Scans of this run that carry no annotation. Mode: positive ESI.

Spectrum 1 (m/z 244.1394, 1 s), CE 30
peakList:
  92.104: 9
  95.927: 6
  101.009: 30
  101.950: 7
  104.917: 6
  119.019: 90
  124.025: 15
  137.029: 27
  142.035: 77
  143.056: 11
  160.046: 16
  161.029: 7
  161.066: 100
  179.077: 52

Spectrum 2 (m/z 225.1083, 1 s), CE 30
peakList:
  52.916: 2
  76.898: 2
  101.009: 13
  101.950: 5
  119.019: 60
  124.024: 12
  137.029: 15
  142.035: 100
  148.939: 3
  160.046: 22
  161.066: 31
  179.076: 18

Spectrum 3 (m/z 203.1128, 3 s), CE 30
peakList:
  58.899: 10
  92.020: 11
  92.104: 10
  101.009: 23
  102.011: 11
  119.019: 100
  120.965: 14
  137.029: 24
  161.066: 17
  175.930: 11
  179.978: 33

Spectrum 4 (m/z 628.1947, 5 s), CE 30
peakList:
  81.011: 46
  91.058: 56
  109.948: 53
  355.071: 100
  559.902: 69

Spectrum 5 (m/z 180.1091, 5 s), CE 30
peakList:
  52.903: 15
  59.061: 100
  116.081: 16
  140.844: 16

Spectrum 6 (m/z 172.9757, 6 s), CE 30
peakList:
  70.895: 85
  85.082: 93
  107.973: 100

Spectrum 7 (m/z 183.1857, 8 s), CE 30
peakList:
  58.048: 15
  98.985: 53
  100.112: 23
  118.968: 55
  123.080: 28
  127.015: 32
  141.983: 21
  142.035: 75
  160.045: 36
  183.185: 100

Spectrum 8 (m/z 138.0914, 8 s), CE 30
peakList:
  52.951: 4
  138.091: 100

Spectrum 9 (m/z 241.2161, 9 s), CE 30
peakList:
  98.976: 100
  114.983: 14
  116.986: 53
  132.993: 4
  134.996: 17
  135.957: 6
  140.002: 12
  153.007: 2
  153.967: 7
  158.012: 19
  158.972: 28
  176.023: 2
  176.983: 49
  177.043: 4

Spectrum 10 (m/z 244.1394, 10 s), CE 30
peakList:
  86.972: 5
  101.009: 24
  119.019: 89
  124.025: 8
  137.030: 26
  142.035: 71
  143.056: 5
  155.166: 5
  160.046: 23
  161.066: 100
  179.076: 43
  179.978: 6
  184.082: 9

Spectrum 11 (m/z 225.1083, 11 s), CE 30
peakList:
  64.947: 3
  65.039: 3
  66.031: 3
  66.045: 3
  92.102: 5
  92.106: 3
  101.009: 13
  101.950: 5
  119.019: 53
  124.024: 14
  137.029: 14
  142.035: 100
  160.046: 25
  161.066: 31
  179.077: 19
  184.081: 3

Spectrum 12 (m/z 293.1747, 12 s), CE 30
peakList:
  57.071: 12
  92.103: 19
  181.050: 14
  201.048: 13
  213.988: 13
  237.112: 43
  293.173: 100

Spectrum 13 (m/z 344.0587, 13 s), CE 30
peakList:
  92.102: 8
  124.037: 9
  152.032: 69
  170.042: 100
  215.016: 93
  269.058: 12
  326.080: 29
  344.057: 87

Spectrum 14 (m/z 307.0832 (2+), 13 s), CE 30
peakList:
  63.977: 9
  76.040: 23
  78.965: 8
  84.045: 96
  92.102: 14
  97.029: 25
  105.979: 9
  108.536: 8
  123.503: 10
  130.050: 100
  141.036: 8
  142.051: 10
  153.781: 10
  162.023: 9
  177.033: 36
  179.048: 15
  231.043: 41
  235.020: 17
  244.015: 11
  257.074: 14
  269.271: 11

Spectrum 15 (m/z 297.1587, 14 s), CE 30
peakList:
  59.061: 100
  239.106: 30

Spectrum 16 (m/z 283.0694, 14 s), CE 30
peakList:
  152.959: 1
  164.930: 1
  283.069: 100

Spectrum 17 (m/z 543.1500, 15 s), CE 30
peakList:
  96.922: 4
  98.919: 3
  164.930: 2
  191.040: 2
  283.070: 100
  543.153: 5

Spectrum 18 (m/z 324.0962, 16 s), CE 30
peakList:
  283.070: 100

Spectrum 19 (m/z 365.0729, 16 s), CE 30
peakList:
  82.945: 2
  191.040: 2
  283.070: 100

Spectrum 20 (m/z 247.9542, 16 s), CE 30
peakList:
  80.948: 17
  82.946: 100
  92.103: 14
  104.993: 40
  105.996: 30
  107.967: 6
  160.095: 5
  164.930: 6
  187.997: 4

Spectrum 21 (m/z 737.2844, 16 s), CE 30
peakList:
  68.898: 13
  80.948: 12
  92.104: 14
  96.922: 24
  104.993: 24
  112.896: 100
  114.893: 31
  186.995: 29
  244.954: 36
  268.998: 40
  283.069: 30
  299.043: 85

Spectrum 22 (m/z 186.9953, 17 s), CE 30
peakList:
  104.993: 100

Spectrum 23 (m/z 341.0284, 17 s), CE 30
peakList:
  164.930: 2
  283.069: 100

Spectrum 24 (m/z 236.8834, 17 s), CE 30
peakList:
  96.922: 100

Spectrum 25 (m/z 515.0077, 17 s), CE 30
peakList:
  104.993: 89
  112.896: 18
  186.995: 100
  268.998: 44
  299.043: 3

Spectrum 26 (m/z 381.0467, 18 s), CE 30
peakList:
  283.069: 4
  299.044: 100

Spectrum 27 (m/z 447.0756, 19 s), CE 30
peakList:
  283.070: 100

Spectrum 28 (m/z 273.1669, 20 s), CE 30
peakList:
  87.930: 2
  92.103: 4
  114.893: 10
  116.891: 5
  166.099: 3
  191.041: 16
  191.077: 6
  212.853: 2
  273.167: 100

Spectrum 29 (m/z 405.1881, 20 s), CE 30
peakList:
  97.879: 10
  98.920: 24
  104.992: 12
  120.966: 10
  122.912: 11
  171.928: 15
  240.220: 12
  285.066: 15
  372.195: 12
  405.187: 100

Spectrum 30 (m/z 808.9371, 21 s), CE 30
peakList:
  81.077: 33
  136.940: 100
  202.969: 59
  218.945: 58
  283.070: 41
  284.973: 66
  300.947: 70
  365.895: 38
  454.102: 41
  463.178: 37
  748.986: 39

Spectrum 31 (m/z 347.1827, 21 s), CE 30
peakList:
  92.104: 30
  204.884: 36
  207.014: 31
  207.052: 25
  347.182: 100

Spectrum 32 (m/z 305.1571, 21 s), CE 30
peakList:
  80.949: 23
  104.993: 27
  112.896: 14
  142.948: 18
  161.126: 9
  186.912: 41
  229.080: 10
  244.870: 18
  264.088: 17
  286.991: 10
  305.157: 100

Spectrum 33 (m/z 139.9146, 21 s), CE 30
peakList:
  53.064: 10
  74.097: 100
  98.919: 17
  98.976: 67
  98.985: 67
  111.066: 13
  116.972: 26
  116.986: 30
  134.997: 14

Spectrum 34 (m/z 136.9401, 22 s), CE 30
peakList:
  136.941: 58
  137.045: 100
  137.097: 52
  137.107: 78

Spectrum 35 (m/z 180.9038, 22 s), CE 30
peakList:
  92.105: 1
  93.070: 1
  94.930: 2
  98.920: 2
  98.976: 14
  116.986: 10
  123.080: 1
  134.997: 3
  140.067: 1
  140.104: 2
  153.007: 1
  178.212: 1
  180.904: 100

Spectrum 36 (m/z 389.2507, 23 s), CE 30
peakList:
  56.999: 7
  110.854: 8
  151.861: 7
  163.799: 8
  288.220: 10
  389.252: 100

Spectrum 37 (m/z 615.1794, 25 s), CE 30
peakList:
  92.105: 1
  192.892: 1
  270.890: 1
  343.318: 1
  497.154: 1
  556.167: 14
  615.179: 100

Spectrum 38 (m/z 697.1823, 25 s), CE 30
peakList:
  53.078: 11
  89.926: 14
  90.046: 11
  92.100: 29
  92.105: 29
  98.099: 13
  172.932: 13
  179.954: 15
  193.807: 15
  233.844: 14
  637.160: 100

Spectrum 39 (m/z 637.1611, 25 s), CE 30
peakList:
  84.893: 40
  92.105: 46
  104.070: 36
  144.928: 42
  399.418: 43
  474.427: 48
  534.619: 44
  637.156: 100

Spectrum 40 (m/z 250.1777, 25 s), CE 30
peakList:
  91.022: 15
  204.111: 16
  250.176: 100

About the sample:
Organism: Homo sapiens
Mass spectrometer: Thermo Q Exactive Orbitrap
Method: lipidomics, positive mode
Extract: MeOH:MeCN:H2O (5:3:2)
Material: cultured CD34+-derived reticulocytes
Project: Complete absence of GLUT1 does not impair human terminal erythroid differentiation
